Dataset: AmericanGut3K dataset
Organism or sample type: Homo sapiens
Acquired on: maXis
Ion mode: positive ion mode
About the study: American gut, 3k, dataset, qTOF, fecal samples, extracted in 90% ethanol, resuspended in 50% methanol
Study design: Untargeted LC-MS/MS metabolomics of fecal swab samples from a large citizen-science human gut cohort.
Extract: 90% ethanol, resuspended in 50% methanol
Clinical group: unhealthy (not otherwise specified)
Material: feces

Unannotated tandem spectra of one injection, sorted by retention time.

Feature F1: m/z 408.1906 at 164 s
408.1905   100 | 349.1818   56 | 350.1855   9

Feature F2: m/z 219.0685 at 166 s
219.0680   100 | 190.0644   44 | 168.0539   31 | 181.0598   27 | 146.0420   19 | 155.0459   17 | 133.0329   14 | 126.0408   11 | 207.0523   10 | 161.0670   9

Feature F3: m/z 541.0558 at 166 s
271.0290   100 | 156.0087   43 | 272.0317   15 | 273.0279   9 | 157.0118   4

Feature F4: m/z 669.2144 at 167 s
271.0269   100 | 399.1861   73 | 156.0083   39 | 400.1852   22 | 103.0360   15 | 273.0327   13 | 655.3156   13 | 233.0668   10 | 403.2502   9 | 147.0639   9

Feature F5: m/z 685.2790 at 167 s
415.2528   100 | 416.2555   20 | 133.0839   18 | 89.0582   11 | 177.1102   9 | 271.0307   7 | 156.0096   5

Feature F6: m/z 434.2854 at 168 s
415.2527   100 | 133.0840   38 | 89.0580   34 | 432.2794   32 | 416.2566   20 | 177.1098   20 | 227.1024   12 | 221.1364   7 | 417.2578   5

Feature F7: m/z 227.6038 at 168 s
205.0894   100 | 183.0758   68 | 161.0628   53 | 207.0510   41 | 163.0258   32 | 145.0155   27 | 189.0421   26 | 139.0488   19 | 199.0840   11 | 181.0357   9

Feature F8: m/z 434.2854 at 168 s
415.2528   100 | 133.0839   40 | 89.0580   35 | 432.2795   32 | 416.2564   21 | 177.1102   19 | 227.1019   10 | 221.1359   7 | 417.2581   5

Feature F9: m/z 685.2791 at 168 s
415.2534   100 | 133.0845   25 | 416.2574   20 | 89.0583   14 | 271.0296   10 | 177.1100   10 | 156.0107   9

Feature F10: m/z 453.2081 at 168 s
451.2140   100 | 453.2099   20 | 393.2074   14

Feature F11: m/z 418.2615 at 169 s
89.0582   100 | 133.0838   98 | 416.2559   91 | 177.1100   46 | 134.0873   37 | 178.1136   24 | 90.0619   20 | 221.1368   11 | 415.2535   10 | 372.2295   8

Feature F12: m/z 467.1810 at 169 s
465.1937   100 | 467.1817   47 | 407.1860   15 | 349.1804   4

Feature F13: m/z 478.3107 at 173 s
459.2791   100 | 476.3059   56 | 133.0839   41 | 89.0580   34 | 177.1099   23 | 460.2825   23 | 249.1150   11 | 221.1367   8 | 461.2840   5 | 265.1626   4

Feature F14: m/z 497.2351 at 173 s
497.2353   100 | 249.1137   3 | 218.0872   2 | 495.3103   1 | 495.2015   1 | 495.2344   1 | 174.0670   1 | 215.1407   1 | 226.0672   1 | 351.1171   1

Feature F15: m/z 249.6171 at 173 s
227.1020   100 | 233.0671   44 | 207.0525   42 | 205.0893   39 | 161.0644   32 | 183.0771   29 | 163.0273   29 | 145.0150   28 | 189.0432   25 | 139.0503   14

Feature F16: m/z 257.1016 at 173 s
257.1014   100 | 147.0354   33 | 160.0439   31 | 182.0573   31 | 205.0147   23 | 204.0742   21 | 138.0332   20 | 235.0903   18 | 249.0367   16 | 178.9983   16

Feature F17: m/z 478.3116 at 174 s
459.2793   100 | 476.3062   53 | 89.0581   49 | 133.0838   46 | 177.1101   25 | 460.2828   23 | 249.1158   14 | 221.1358   9 | 461.2838   5 | 265.1632   4

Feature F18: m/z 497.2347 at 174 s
495.2410   100 | 497.2363   57 | 437.2338   12

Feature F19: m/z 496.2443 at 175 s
496.2441   100 | 437.2347   58 | 438.2378   11

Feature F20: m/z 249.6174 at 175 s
227.1022   100 | 189.0397   47 | 161.0628   43 | 233.0628   35 | 163.0246   28 | 207.0493   26 | 205.0898   23 | 145.0176   22 | 139.0498   18 | 183.0738   15

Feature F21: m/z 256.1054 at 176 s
256.1064   100 | 205.0909   27 | 183.0760   24 | 161.0627   17 | 227.1004   11 | 234.0900   11 | 146.0398   10 | 174.0678   9 | 139.0471   8 | 233.0638   8

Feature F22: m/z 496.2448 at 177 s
496.2438   100 | 437.2360   55 | 438.2380   14

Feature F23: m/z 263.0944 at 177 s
263.0947   100 | 168.0531   26 | 183.0769   25 | 234.0878   15 | 181.0596   14 | 190.0638   13 | 203.0766   13 | 212.0790   13 | 225.0827   11 | 241.1313   9

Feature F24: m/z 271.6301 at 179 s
249.1152   100 | 207.0533   41 | 233.0667   39 | 227.1000   39 | 251.0781   32 | 183.0761   28 | 161.0640   27 | 189.0412   26 | 163.0255   13 | 145.0159   13

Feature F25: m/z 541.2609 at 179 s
541.2625   100 | 539.2668   49 | 481.2575   7

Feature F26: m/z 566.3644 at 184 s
564.3586   100 | 547.3324   69 | 133.0838   34 | 89.0580   32 | 548.3350   17 | 177.1101   16 | 293.1414   7 | 566.3646   6 | 221.1358   4

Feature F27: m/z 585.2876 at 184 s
585.2890   100 | 293.1421   1 | 133.0829   1 | 583.2256   1 | 583.2817   1 | 155.0672   1 | 336.1801   1 | 437.2444   1 | 243.1340   1 | 189.0437   1

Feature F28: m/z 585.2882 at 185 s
583.2931   100 | 585.2889   62 | 525.2882   13

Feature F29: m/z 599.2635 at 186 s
599.2636   100 | 597.2700   9 | 233.0698   5 | 277.0946   4 | 189.0414   4 | 281.1045   3 | 597.3434   3 | 215.1400   3 | 597.2137   3 | 293.1429   3

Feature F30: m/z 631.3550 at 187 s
631.3538   100 | 133.0836   33 | 89.0586   17 | 177.1099   15 | 155.0687   13 | 87.0401   12 | 585.2745   12 | 629.3372   11 | 99.0414   10 | 111.0442   8

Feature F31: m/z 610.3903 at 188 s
608.3851   100 | 591.3585   48 | 133.0838   26 | 89.0580   22 | 592.3616   14 | 177.1098   12 | 610.3897   7

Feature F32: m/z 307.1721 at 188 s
89.0579   100 | 133.0827   64 | 166.0875   60 | 144.0761   54 | 177.1090   34 | 221.1369   19 | 188.0997   16 | 193.0632   15 | 168.0543   13 | 87.0395   12

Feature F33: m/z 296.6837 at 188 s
89.0581   100 | 133.0838   84 | 177.1112   27 | 102.0662   26 | 155.0972   22 | 80.0528   18 | 124.0792   18 | 146.0919   8 | 221.1366   6 | 111.0715   5

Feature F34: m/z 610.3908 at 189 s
608.3849   100 | 591.3586   50 | 133.0838   25 | 89.0581   24 | 592.3619   14 | 177.1100   13 | 610.3901   8 | 221.1364   4

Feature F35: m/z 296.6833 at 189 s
89.0579   100 | 133.0839   81 | 177.1094   34 | 102.0658   24 | 124.0787   21 | 80.0528   20 | 155.0984   18 | 146.0914   11 | 87.0417   5 | 111.0697   4

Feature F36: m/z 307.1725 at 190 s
89.0581   100 | 166.0882   68 | 144.0768   53 | 133.0832   52 | 177.1138   26 | 188.1028   24 | 210.1230   21 | 221.1321   19 | 120.0837   16 | 134.0887   16

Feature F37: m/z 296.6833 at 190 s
133.0835   100 | 89.0581   82 | 177.1096   30 | 102.0661   22 | 80.0538   16 | 155.0975   15 | 146.0908   11 | 124.0803   11 | 221.1345   7 | 134.0892   6

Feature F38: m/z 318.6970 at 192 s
89.0581   100 | 133.0840   95 | 177.1104   41 | 155.0975   31 | 102.0660   25 | 124.0791   22 | 80.0532   17 | 146.0923   12 | 221.1368   9 | 199.1232   7

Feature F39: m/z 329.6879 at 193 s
89.0578   100 | 144.0756   64 | 133.0844   60 | 166.0890   53 | 188.1012   31 | 177.1113   27 | 221.1364   10 | 210.1165   8 | 90.0623   7 | 222.1397   4

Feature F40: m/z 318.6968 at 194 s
89.0581   100 | 133.0835   74 | 177.1095   32 | 102.0660   22 | 124.0798   22 | 155.0972   21 | 255.1357   17 | 80.0534   14 | 146.0926   11 | 281.1506   10

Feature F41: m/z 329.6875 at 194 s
144.0756   100 | 89.0574   87 | 133.0830   85 | 166.0878   54 | 177.1094   39 | 295.0929   35 | 188.1022   26 | 210.1156   20 | 134.0849   14 | 277.0862   12

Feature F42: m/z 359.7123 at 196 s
89.0580   100 | 133.0844   71 | 166.0886   58 | 188.1021   50 | 144.0750   49 | 351.2009   39 | 177.1102   31 | 210.1150   28 | 232.1275   23 | 337.1711   17

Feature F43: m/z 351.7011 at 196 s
89.0581   100 | 144.0750   60 | 166.0882   59 | 133.0839   58 | 188.1018   35 | 177.1103   27 | 210.1158   15 | 221.1396   10 | 232.1280   8 | 90.0619   7

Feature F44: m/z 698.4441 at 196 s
696.4385   100 | 679.4117   25 | 133.0840   24 | 89.0581   23 | 177.1102   9 | 680.4153   8 | 698.4445   8

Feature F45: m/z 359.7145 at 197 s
89.0580   100 | 133.0836   71 | 188.1021   54 | 166.0881   52 | 351.1996   50 | 177.1106   38 | 144.0751   37 | 210.1142   20 | 232.1279   17 | 337.1676   12

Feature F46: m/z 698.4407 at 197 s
696.4384   100 | 679.4121   28 | 89.0583   26 | 133.0840   24 | 177.1101   12 | 680.4152   9 | 698.4438   8

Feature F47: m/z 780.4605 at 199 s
780.4595   100 | 133.0839   23 | 155.0699   16 | 89.0602   15 | 763.4366   15 | 87.0435   9 | 177.1092   9 | 517.2714   9 | 111.0416   9 | 173.0766   9

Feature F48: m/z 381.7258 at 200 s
89.0581   100 | 133.0837   67 | 166.0880   57 | 373.2130   50 | 188.1012   47 | 144.0753   37 | 177.1094   36 | 210.1151   27 | 232.1281   21 | 221.1364   16

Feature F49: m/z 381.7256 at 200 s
89.0580   100 | 133.0836   73 | 166.0883   62 | 188.1017   52 | 373.2124   51 | 144.0747   41 | 177.1104   40 | 210.1135   35 | 232.1286   29 | 362.2192   16

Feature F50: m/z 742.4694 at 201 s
740.4639   100 | 133.0840   24 | 89.0580   21 | 723.4361   20 | 177.1100   9 | 742.4717   8 | 724.4406   7

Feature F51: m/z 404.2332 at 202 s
89.0581   100 | 133.0839   64 | 166.0880   60 | 395.2279   45 | 144.0751   44 | 188.1017   40 | 210.1152   25 | 177.1108   23 | 232.1297   23 | 395.7279   23

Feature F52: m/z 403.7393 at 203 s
89.0580   100 | 133.0837   99 | 395.2262   65 | 166.0879   51 | 188.1013   50 | 177.1103   46 | 210.1140   33 | 144.0751   30 | 232.1281   28 | 384.2357   22

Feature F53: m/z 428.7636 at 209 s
133.0838   100 | 89.0581   95 | 177.1103   59 | 155.0977   43 | 221.1372   22 | 124.0793   22 | 102.0658   18 | 199.1239   17 | 80.0536   11 | 146.0918   10

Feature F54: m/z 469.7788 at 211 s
133.0840   100 | 89.0580   87 | 461.2652   44 | 177.1107   42 | 461.7685   26 | 188.1006   26 | 210.1150   25 | 232.1276   24 | 166.0870   21 | 254.1392   18

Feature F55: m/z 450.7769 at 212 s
133.0841   100 | 89.0580   70 | 177.1114   47 | 155.0983   24 | 199.1226   22 | 221.1371   18 | 102.0664   12 | 124.0797   8 | 80.0531   8 | 131.0676   7

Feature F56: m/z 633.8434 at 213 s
633.8412   100 | 89.0586   60 | 622.3469   55 | 133.0847   44 | 630.8531   37 | 630.3350   32 | 622.8495   28 | 631.3354   22 | 437.2336   18 | 177.1109   16

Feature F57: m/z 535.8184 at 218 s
133.0838   100 | 89.0582   88 | 527.3058   78 | 535.8169   69 | 177.1099   48 | 527.8082   34 | 210.1156   28 | 524.8276   28 | 232.1275   27 | 166.0881   24

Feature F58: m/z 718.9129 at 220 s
718.9091   100 | 133.0837   89 | 710.4004   75 | 89.0580   74 | 710.9028   54 | 707.9231   53 | 716.4368   36 | 708.4232   28 | 177.1108   27 | 437.2315   23

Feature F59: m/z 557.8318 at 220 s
133.0846   100 | 89.0581   74 | 557.8313   70 | 549.3191   68 | 177.1099   47 | 549.8210   45 | 546.8425   34 | 166.0892   25 | 210.1149   23 | 221.1371   20

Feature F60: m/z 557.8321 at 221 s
133.0839   100 | 557.8289   91 | 549.3201   78 | 89.0580   75 | 177.1107   67 | 549.8218   29 | 547.3424   26 | 546.8389   25 | 144.0751   24 | 210.1148   24

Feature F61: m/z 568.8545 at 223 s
133.0840   100 | 89.0582   82 | 177.1100   46 | 567.2995   30 | 221.1352   28 | 188.1020   18 | 199.1232   18 | 144.0747   13 | 254.1397   13 | 232.1272   13

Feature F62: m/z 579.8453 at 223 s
579.8458   100 | 133.0845   68 | 89.0583   60 | 571.3329   54 | 177.1102   49 | 571.8348   33 | 577.8687   28 | 568.8530   26 | 577.3700   22 | 569.3582   22

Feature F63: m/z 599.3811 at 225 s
133.0841   100 | 593.3467   73 | 590.8685   62 | 89.0585   52 | 599.3791   46 | 301.1767   37 | 177.1095   33 | 593.8469   27 | 591.3704   26 | 591.8711   17

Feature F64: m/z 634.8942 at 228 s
301.1776   100 | 333.1688   87 | 283.1682   38 | 287.1622   35 | 133.0840   22 | 269.1513   21 | 334.1700   21 | 302.1810   20 | 121.0633   18 | 89.0577   15

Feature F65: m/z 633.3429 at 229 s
301.1786   100 | 333.1685   75 | 283.1677   33 | 287.1624   25 | 302.1810   19 | 269.1522   16 | 121.0629   13 | 334.1718   13 | 173.0947   10 | 265.1574   9

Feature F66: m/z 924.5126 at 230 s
323.1605   100 | 623.3344   61 | 624.3374   23 | 324.1639   19 | 341.1709   17 | 625.3448   9 | 629.3320   7 | 325.1732   6 | 629.8326   6 | 620.3281   5

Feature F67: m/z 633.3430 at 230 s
301.1778   100 | 333.1682   61 | 283.1679   34 | 302.1820   24 | 287.1632   18 | 269.1514   15 | 334.1723   12 | 121.0623   10 | 265.1575   10 | 303.1922   7

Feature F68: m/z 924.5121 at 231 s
323.1606   100 | 623.3347   53 | 624.3380   21 | 324.1640   20 | 341.1711   18 | 625.3450   10 | 325.1738   6 | 629.8343   5 | 629.3309   5

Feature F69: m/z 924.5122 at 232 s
323.1603   100 | 623.3341   55 | 624.3384   23 | 324.1643   21 | 341.1707   19 | 625.3447   10 | 325.1738   7

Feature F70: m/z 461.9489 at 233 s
133.0835   100 | 89.0581   64 | 177.1088   47 | 102.0663   43 | 124.0800   37 | 146.0931   24 | 155.0969   20 | 221.1364   17 | 80.0535   13 | 199.1229   13

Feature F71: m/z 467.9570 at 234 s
89.0581   100 | 133.0843   100 | 177.1104   57 | 199.1290   22 | 146.0906   20 | 102.0654   19 | 155.0959   19 | 124.0801   18 | 188.1018   17 | 131.0699   16

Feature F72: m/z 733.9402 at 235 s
733.9420   100 | 731.4608   81 | 133.0843   51 | 731.9697   38 | 725.4225   37 | 89.0574   35 | 177.1091   33 | 722.9520   23 | 166.0902   16 | 221.1343   15

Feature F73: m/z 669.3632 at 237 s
335.1841   100 | 289.1778   22 | 336.1870   22 | 271.1696   12 | 669.3655   5 | 290.1798   5 | 193.1187   4

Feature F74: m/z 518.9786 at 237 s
133.0844   100 | 89.0576   94 | 177.1096   53 | 188.1019   32 | 221.1365   28 | 166.0879   22 | 155.0970   21 | 232.1280   21 | 199.1206   21 | 146.0931   16

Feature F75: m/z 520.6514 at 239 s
133.0841   100 | 89.0576   66 | 177.1101   63 | 155.0966   30 | 102.0669   30 | 80.0528   24 | 124.0792   24 | 221.1376   20 | 199.1223   18 | 146.0924   17

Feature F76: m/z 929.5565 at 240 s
325.1759   100 | 627.3655   43 | 326.1783   22 | 628.3693   16 | 343.1848   6

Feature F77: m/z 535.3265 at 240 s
89.0580   100 | 133.0845   90 | 177.1103   79 | 155.0975   29 | 199.1253   27 | 124.0794   26 | 102.0656   25 | 221.1364   25 | 146.0925   19 | 80.0533   14

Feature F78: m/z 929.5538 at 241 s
325.1756   100 | 627.3660   36 | 326.1803   26 | 628.3757   16 | 625.3541   9 | 323.1627   8 | 343.1816   5 | 626.3499   4

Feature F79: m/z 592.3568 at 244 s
89.0577   100 | 133.0841   80 | 177.1093   79 | 199.1226   26 | 243.1485   20 | 221.1361   19 | 470.2653   18 | 155.0967   17 | 80.0530   16 | 146.0917   16

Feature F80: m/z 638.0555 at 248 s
133.0839   100 | 177.1100   76 | 89.0573   47 | 124.0799   30 | 221.1362   30 | 155.0939   20 | 199.1239   17 | 131.0649   14 | 80.0550   13 | 243.1451   11

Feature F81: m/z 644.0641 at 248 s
133.0839   100 | 89.0582   96 | 177.1119   86 | 243.1488   50 | 221.1341   45 | 113.0569   34 | 124.0835   20 | 210.1146   20 | 131.0679   19 | 144.0733   19

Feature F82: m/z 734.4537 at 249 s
734.4532   100 | 215.1241   60 | 133.0830   41 | 391.2352   26 | 331.2227   18 | 304.1760   18 | 180.0962   17 | 89.0550   17 | 173.0938   17 | 335.1873   15

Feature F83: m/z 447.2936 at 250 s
428.3158   100 | 447.2939   79 | 429.3187   26 | 161.1295   8 | 271.2038   8 | 128.0699   6 | 176.1072   5

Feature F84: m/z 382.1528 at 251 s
382.1534   100 | 182.0480   81 | 250.1095   69 | 194.0490   18 | 251.1163   6 | 252.1071   4 | 326.1492   4 | 195.0444   3 | 278.9572   3

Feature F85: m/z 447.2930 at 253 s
428.3151   100 | 447.2925   97 | 429.3207   27 | 128.0698   6 | 271.2050   4

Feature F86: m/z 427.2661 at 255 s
427.2660   100 | 425.1799   16 | 425.2668   16 | 169.0972   14 | 136.0745   9 | 393.3008   9 | 176.1299   9 | 162.1337   8 | 89.0574   7 | 255.0933   7

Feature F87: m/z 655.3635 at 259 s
321.1445   100 | 299.1606   32 | 322.1490   26 | 357.2080   22 | 133.0836   12 | 339.1886   10 | 135.0779   9 | 293.1925   8 | 265.1565   7 | 355.1733   7

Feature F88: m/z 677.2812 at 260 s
677.2856   100 | 490.2000   45 | 133.0839   40 | 89.0569   32 | 321.1443   20 | 124.0797   19 | 199.1284   18 | 257.1249   17 | 552.1981   16 | 615.2731   16

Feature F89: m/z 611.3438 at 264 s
611.3427   100 | 293.1841   98 | 168.0999   53 | 150.0897   51 | 275.1737   37 | 294.1893   24 | 133.0834   8 | 593.3273   6 | 609.3325   6 | 169.1034   5

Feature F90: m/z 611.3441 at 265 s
168.1002   100 | 293.1848   87 | 611.3427   86 | 150.0884   42 | 275.1741   26 | 177.1109   17 | 294.1861   16 | 169.1004   11 | 133.0827   9 | 89.0552   7

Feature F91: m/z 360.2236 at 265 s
360.2233   100 | 313.2151   76 | 341.2098   46 | 295.2045   30 | 109.0631   23 | 97.0632   22 | 314.2198   20 | 267.1722   16 | 159.1142   11 | 342.2127   10

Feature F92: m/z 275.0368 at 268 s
158.9736   100 | 275.0367   30 | 160.9714   29 | 129.0665   12 | 159.9781   7 | 240.0694   5

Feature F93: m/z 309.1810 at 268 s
309.1802   100 | 123.0798   8 | 99.0802   8 | 286.1433   8 | 121.0261   7 | 149.1287   6 | 272.2153   6 | 197.0229   6 | 165.0681   6 | 177.1294   6

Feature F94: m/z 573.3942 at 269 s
287.2000   100 | 288.2030   19 | 121.0638   15 | 269.1906   13 | 135.1132   12 | 133.0826   8 | 173.0929   6 | 179.1438   5 | 89.0595   4

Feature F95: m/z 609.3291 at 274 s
484.2438   100 | 609.3292   88 | 317.1474   30 | 485.2448   29 | 331.1653   26 | 607.3734   11 | 466.2321   8 | 271.1401   7 | 607.3218   5 | 318.1545   5

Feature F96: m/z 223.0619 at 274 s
189.0848   100 | 180.0766   93 | 171.0735   46 | 209.0464   28 | 221.1058   25 | 210.1003   24 | 223.0621   24 | 212.1068   20 | 121.0653   18 | 198.0868   16

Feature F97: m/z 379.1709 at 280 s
379.1721   100 | 319.1510   15 | 321.1699   6 | 377.2300   4 | 117.0691   4 | 137.0947   4 | 129.0703   4 | 259.1276   4 | 300.1805   4 | 193.0455   4

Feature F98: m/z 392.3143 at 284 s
374.3037   100 | 357.2752   98 | 392.3157   91 | 375.3097   17 | 135.1165   16 | 119.0841   15 | 81.0683   13 | 261.1880   12 | 339.2651   12 | 358.2869   12

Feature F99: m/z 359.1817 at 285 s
359.1788   100 | 133.1068   13 | 341.1837   10 | 79.0514   8 | 137.1301   8 | 340.2049   8 | 137.1084   7 | 239.1583   7 | 95.0838   7 | 117.0726   7

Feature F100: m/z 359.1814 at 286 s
359.1845   100 | 341.1790   14 | 341.2088   11 | 171.0083   10 | 119.0831   9 | 181.1211   8 | 123.1147   8 | 353.7617   8 | 121.0960   8 | 199.1217   6

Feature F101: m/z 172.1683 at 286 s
172.1659   100 | 130.0597   15 | 80.9917   7 | 141.9688   5

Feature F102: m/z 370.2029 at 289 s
133.0997   100 | 132.0082   89 | 310.1787   84 | 158.0940   76 | 91.0525   71 | 111.0780   63 | 250.0891   61 | 83.0506   59 | 215.1206   54 | 339.6931   54

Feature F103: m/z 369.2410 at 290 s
369.2384   100 | 173.0950   66 | 310.1945   62 | 187.1112   43 | 131.0881   41 | 132.0092   41 | 81.0696   39 | 324.2044   37 | 148.0819   36 | 86.0970   34

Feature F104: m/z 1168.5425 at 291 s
1166.5286   100 | 1168.5361   84 | 348.2473   36 | 155.0699   16 | 1166.4597   15 | 476.3325   15 | 439.2009   11 | 1148.5222   10 | 475.2873   10 | 458.3415   9

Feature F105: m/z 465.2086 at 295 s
465.2091   100 | 405.1901   20 | 147.1113   11 | 117.0738   10 | 406.1936   9 | 407.2142   8 | 430.2887   8 | 404.1782   6 | 137.0944   6 | 249.1830   5

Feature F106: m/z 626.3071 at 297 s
623.0320   100 | 624.0323   30 | 595.3459   29 | 470.2633   19 | 345.1807   15 | 596.3492   12 | 622.0334   9 | 541.0101   9 | 532.1752   8 | 471.2657   7

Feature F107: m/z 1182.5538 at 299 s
1182.5555   100 | 1180.5509   97 | 348.2526   26 | 490.3516   19 | 212.1215   6 | 141.0530   5 | 1162.5472   5 | 288.2282   5 | 205.1073   5 | 173.0741   5

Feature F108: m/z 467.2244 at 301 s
467.2232   100 | 171.1354   98 | 147.1159   25 | 407.2060   19 | 409.1814   18 | 347.1865   15 | 453.2985   9 | 133.0972   9 | 408.2080   8 | 207.1363   7

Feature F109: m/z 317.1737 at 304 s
317.1749   100 | 179.0679   29 | 133.0636   10 | 219.0956   9 | 299.1554   7 | 163.1435   7 | 241.1764   6 | 181.1566   5 | 212.0439   5 | 123.1134   4

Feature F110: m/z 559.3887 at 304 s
171.1360   100 | 541.3572   18 | 172.1392   11 | 559.3846   10 | 89.0586   6 | 542.3569   5 | 133.0869   5

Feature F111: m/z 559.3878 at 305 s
171.1361   100 | 541.3575   20 | 559.3899   14 | 172.1405   13 | 133.0868   7 | 89.0576   5 | 542.3666   5

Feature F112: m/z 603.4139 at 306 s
171.1365   100 | 585.3808   14 | 603.4169   13 | 172.1383   8 | 133.0838   7 | 177.1097   6 | 89.0589   5 | 175.1324   5 | 586.3898   4

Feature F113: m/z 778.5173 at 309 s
171.1352   100 | 778.5137   63 | 776.9811   47 | 175.1085   17 | 221.1345   15 | 775.0065   14 | 89.0574   14 | 133.0836   12 | 776.4292   12 | 172.1390   11

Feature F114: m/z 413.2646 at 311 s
413.2654   100 | 411.2190   5 | 351.1722   4 | 90.0703   4 | 147.1122   4 | 133.0974   3 | 135.1136   3 | 273.2218   3 | 142.0663   3 | 411.1906   3

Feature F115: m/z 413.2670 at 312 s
413.2671   100 | 411.1942   52 | 95.0808   12 | 83.0133   10 | 173.1218   9 | 371.2893   9 | 395.2928   9 | 397.3095   8 | 411.1532   8 | 93.0661   7

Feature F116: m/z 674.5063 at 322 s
674.5054   100 | 131.0673   49 | 657.4762   24 | 117.0897   23 | 175.1323   18 | 658.4771   11 | 357.1422   11 | 177.1129   10 | 257.1869   10 | 199.1449   10

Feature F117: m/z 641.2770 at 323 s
641.2781   100 | 639.2950   98 | 199.1461   35 | 581.2586   29 | 579.2762   19 | 521.2422   16 | 401.1916   16 | 259.1658   15 | 459.2288   12 | 461.2181   12

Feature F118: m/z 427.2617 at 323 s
285.2408   100 | 408.2436   15 | 147.1170   11 | 286.2433   11 | 365.2139   8 | 93.0706   8 | 254.2485   8 | 255.2387   8 | 133.0991   7 | 243.1699   7
